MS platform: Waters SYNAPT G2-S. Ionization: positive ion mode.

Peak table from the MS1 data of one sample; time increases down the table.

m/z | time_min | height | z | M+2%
283.1216 | 6.08 | 2.2e3 | - | -
309.2172 | 6.08 | 1.9e3 | - | -
302.1483 | 6.08 | 1.9e3 | - | -
132.1020 | 6.08 | 1.9e3 | - | -
522.2853 | 6.08 | 1.6e3 | - | -
798.5302 | 6.08 | 1.3e3 | - | -
341.2467 | 6.16 | 8.6e3 | 1 | -
106.0500 | 6.16 | 5.4e3 | - | -
439.3185 | 6.16 | 4.9e3 | - | -
584.2342 | 6.16 | 4.7e3 | - | -
528.2693 | 6.16 | 4.6e3 | - | -
626.3120 | 6.16 | 4.5e3 | 1 | -
421.3081 | 6.16 | 3.2e3 | - | -
534.2868 | 6.16 | 1.9e3 | - | -
526.3111 | 6.22 | 9.5e3 | 1 | -
508.3018 | 6.22 | 5.2e3 | - | -
544.2641 | 6.22 | 3.6e3 | - | -
247.1849 | 6.22 | 2.8e3 | - | -
137.3129 | 6.22 | 2.2e3 | - | -
779.1468 | 6.22 | 1.4e3 | - | -
633.3543 | 6.31 | 1.0e4 | - | -
563.2955 | 6.31 | 9.0e3 | - | -
269.0875 | 6.31 | 7.8e3 | - | -
661.2672 | 6.31 | 7.1e3 | - | -
585.2796 | 6.31 | 7.1e3 | 1 | -
120.0193 | 6.31 | 6.7e3 | - | -
269.2257 | 6.31 | 5.5e3 | - | -
235.0139 | 6.31 | 4.8e3 | - | -
498.2796 | 6.31 | 4.7e3 | - | -
681.2378 | 6.31 | 3.4e3 | - | -
637.2718 | 6.31 | 3.3e3 | - | -
635.1334 | 6.31 | 2.7e3 | - | -
317.0629 | 6.31 | 2.1e3 | - | -
697.2101 | 6.31 | 1.9e3 | - | -
597.3372 | 6.31 | 1.5e3 | - | -
329.0251 | 6.37 | 9.7e3 | - | -
756.3752 | 6.37 | 8.6e3 | - | -
344.9990 | 6.37 | 7.2e3 | - | -
611.2567 | 6.37 | 5.9e3 | - | -
595.2822 | 6.37 | 4.9e3 | - | -
313.0508 | 6.37 | 2.9e3 | - | -
290.1954 | 6.45 | 2.9e3 | - | -
328.1745 | 6.45 | 2.3e3 | - | -
346.9964 | 6.45 | 1.2e3 | - | -
173.0808 | 6.51 | 9.5e3 | - | -
423.1963 | 6.51 | 4.8e3 | - | -
281.2255 | 6.51 | 2.2e3 | - | -
810.5947 | 6.51 | 9.8e2 | - | -
150.0774 | 6.57 | 1.1e4 | - | -
542.2496 | 6.57 | 7.7e3 | 1 | -
149.0599 | 6.57 | 7.1e3 | - | -
710.1200 | 6.57 | 6.8e3 | - | -
282.1194 | 6.57 | 6.6e3 | - | -
678.1724 | 6.57 | 5.8e3 | - | -
119.0693 | 6.57 | 5.4e3 | - | -
204.0331 | 6.57 | 4.4e3 | - | -
264.0537 | 6.57 | 3.2e3 | - | -
554.2956 | 6.57 | 3.2e3 | - | -
241.9971 | 6.57 | 3.0e3 | - | -
760.5825 | 6.57 | 2.9e3 | - | -
473.0840 | 6.57 | 2.8e3 | - | -
672.1549 | 6.57 | 2.8e3 | - | -
423.1615 | 6.57 | 2.7e3 | - | -
354.1814 | 6.57 | 2.5e3 | - | -
712.1210 | 6.57 | 2.3e3 | - | -
259.0962 | 6.57 | 2.2e3 | - | -
398.1733 | 6.57 | 2.1e3 | - | -
288.1795 | 6.57 | 2.1e3 | - | -
226.0235 | 6.57 | 2.0e3 | - | -
467.1870 | 6.57 | 1.9e3 | - | -
783.5697 | 6.57 | 1.9e3 | - | -
179.0834 | 6.57 | 1.1e3 | - | -
751.2251 | 6.57 | 9.9e2 | - | -
555.3075 | 6.65 | 1.1e4 | 1 | -
538.2786 | 6.65 | 1.1e4 | 1 | -
227.1428 | 6.65 | 9.7e3 | - | -
518.2308 | 6.65 | 9.7e3 | - | -
502.2571 | 6.65 | 9.5e3 | 1 | -
411.2281 | 6.65 | 9.0e3 | - | -
592.2080 | 6.65 | 8.5e3 | - | -
576.2342 | 6.65 | 7.6e3 | - | -
442.2936 | 6.65 | 7.4e3 | - | -
613.2787 | 6.65 | 7.4e3 | - | -
533.3223 | 6.65 | 6.8e3 | - | -
516.2963 | 6.65 | 6.3e3 | - | -
395.2544 | 6.65 | 6.3e3 | - | -
484.2465 | 6.65 | 6.1e3 | - | -
700.3081 | 6.65 | 5.9e3 | - | -
625.3595 | 6.65 | 5.9e3 | - | -
126.0221 | 6.65 | 5.2e3 | - | -
420.2190 | 6.65 | 4.3e3 | - | -
534.2796 | 6.65 | 4.1e3 | - | -
460.3040 | 6.65 | 4.0e3 | - | -
352.1562 | 6.65 | 3.9e3 | - | -
215.1404 | 6.65 | 3.7e3 | - | -
305.1850 | 6.65 | 3.6e3 | - | -
295.2053 | 6.65 | 3.3e3 | - | -
208.0635 | 6.65 | 3.2e3 | - | -
157.1012 | 6.65 | 2.5e3 | - | -
379.1350 | 6.65 | 2.4e3 | - | -
165.0693 | 6.65 | 2.4e3 | - | -
643.1576 | 6.65 | 2.2e3 | - | -
594.2079 | 6.65 | 2.2e3 | - | -
191.0847 | 6.71 | 8.6e3 | - | -
179.0678 | 6.71 | 7.2e3 | - | -
141.0670 | 6.71 | 6.5e3 | - | -
465.2834 | 6.71 | 6.3e3 | 1 | -
621.3301 | 6.71 | 4.1e3 | - | -
282.0479 | 6.71 | 3.9e3 | - | -
468.2473 | 6.71 | 3.4e3 | 1 | -
125.0708 | 6.71 | 3.1e3 | - | -
523.3543 | 6.71 | 1.3e3 | - | -
820.5151 | 6.71 | 1.2e3 | - | -
185.0976 | 6.79 | 8.4e3 | 1 | -
132.0807 | 6.79 | 8.2e3 | 1 | -
142.0654 | 6.79 | 7.1e3 | - | -
799.2572 | 6.79 | 6.6e3 | - | -
333.0663 | 6.79 | 5.6e3 | - | -
281.0079 | 6.79 | 5.5e3 | - | -
265.0347 | 6.79 | 3.9e3 | - | -
783.2803 | 6.79 | 3.7e3 | - | -
130.0654 | 6.79 | 3.6e3 | - | -
117.0572 | 6.79 | 3.4e3 | - | -
115.0542 | 6.79 | 3.3e3 | - | -
249.0602 | 6.79 | 2.8e3 | - | -
330.2019 | 6.79 | 1.5e3 | - | -
346.3100 | 6.79 | 9.6e2 | - | -
553.2920 | 6.85 | 8.4e3 | - | -
456.3300 | 6.85 | 6.5e3 | - | -
344.9985 | 6.85 | 5.8e3 | - | -
303.1447 | 6.85 | 2.0e3 | - | -
285.1812 | 6.85 | 1.6e3 | - | -
341.0170 | 6.85 | 1.3e3 | - | -
457.1087 | 6.85 | 1.1e3 | - | -
623.2770 | 6.85 | 1.1e3 | - | -
365.1569 | 6.85 | 1.0e3 | - | -
285.3338 | 6.85 | 7.7e2 | - | -
332.2058 | 6.94 | 5.6e3 | - | -
638.1919 | 6.94 | 5.6e3 | - | -
278.1313 | 6.94 | 5.5e3 | - | -
546.3503 | 6.94 | 3.9e3 | - | -
176.0658 | 6.94 | 3.3e3 | - | -
413.3028 | 6.94 | 3.2e3 | - | -
279.1336 | 6.94 | 3.1e3 | - | -
640.1922 | 6.94 | 2.6e3 | - | -
647.3903 | 6.94 | 2.4e3 | - | -
112.1122 | 6.94 | 1.9e3 | - | -
200.1756 | 6.94 | 1.3e3 | - | -
447.2721 | 6.94 | 8.9e2 | - | -
439.1947 | 6.94 | 7.7e2 | - | -
360.0768 | 7.00 | 8.5e3 | - | -
631.2866 | 7.00 | 8.0e3 | 1 | -
615.3109 | 7.00 | 4.3e3 | 1 | -
134.1176 | 7.00 | 4.0e3 | - | -
287.2435 | 7.00 | 4.0e3 | - | -
760.2919 | 7.00 | 3.8e3 | - | -
436.1291 | 7.00 | 3.7e3 | - | -
535.2923 | 7.00 | 3.5e3 | - | -
162.1125 | 7.00 | 3.5e3 | - | -
308.2169 | 7.00 | 3.3e3 | - | -
271.0589 | 7.00 | 2.9e3 | - | -
171.1493 | 7.00 | 2.6e3 | - | -
568.3383 | 7.00 | 2.3e3 | - | -
129.1389 | 7.00 | 2.0e3 | - | -
621.2844 | 7.00 | 1.9e3 | - | -
317.0898 | 7.00 | 1.8e3 | - | -
759.2838 | 7.00 | 1.7e3 | - | -
575.3104 | 7.00 | 1.7e3 | - | -
252.1713 | 7.00 | 1.7e3 | - | -
290.2071 | 7.00 | 1.6e3 | - | -
344.1710 | 7.00 | 1.4e3 | - | -
190.1430 | 7.00 | 1.4e3 | - | -
129.1017 | 7.00 | 1.1e3 | - | -
664.4530 | 7.00 | 1.1e3 | - | -
123.0552 | 7.00 | 1.0e3 | - | -
585.2876 | 7.00 | 8.5e2 | - | -
558.2927 | 7.06 | 9.6e3 | 1 | -
496.3372 | 7.06 | 9.3e3 | 1 | -
301.2153 | 7.06 | 8.5e3 | 1 | -
562.3235 | 7.06 | 7.5e3 | - | -
560.3057 | 7.06 | 6.7e3 | 1 | -
844.5216 | 7.06 | 5.5e3 | 1 | -
820.5228 | 7.06 | 5.1e3 | 1 | -
186.0757 | 7.06 | 5.1e3 | - | -
606.2916 | 7.06 | 4.8e3 | - | -
518.3189 | 7.06 | 4.6e3 | - | -
126.0548 | 7.06 | 4.4e3 | - | -
520.3370 | 7.06 | 4.4e3 | 1 | -
318.0690 | 7.06 | 4.3e3 | - | -
582.2927 | 7.06 | 4.0e3 | - | -
381.2499 | 7.06 | 3.9e3 | - | -
544.3354 | 7.06 | 3.7e3 | 1 | -
463.2416 | 7.06 | 3.3e3 | - | -
375.2222 | 7.06 | 3.1e3 | - | -
541.2566 | 7.06 | 2.8e3 | - | -
780.5485 | 7.06 | 2.6e3 | - | -
542.3198 | 7.06 | 2.6e3 | - | -
468.2799 | 7.06 | 2.6e3 | - | -
168.0654 | 7.06 | 2.5e3 | - | -
243.1702 | 7.06 | 2.4e3 | - | -
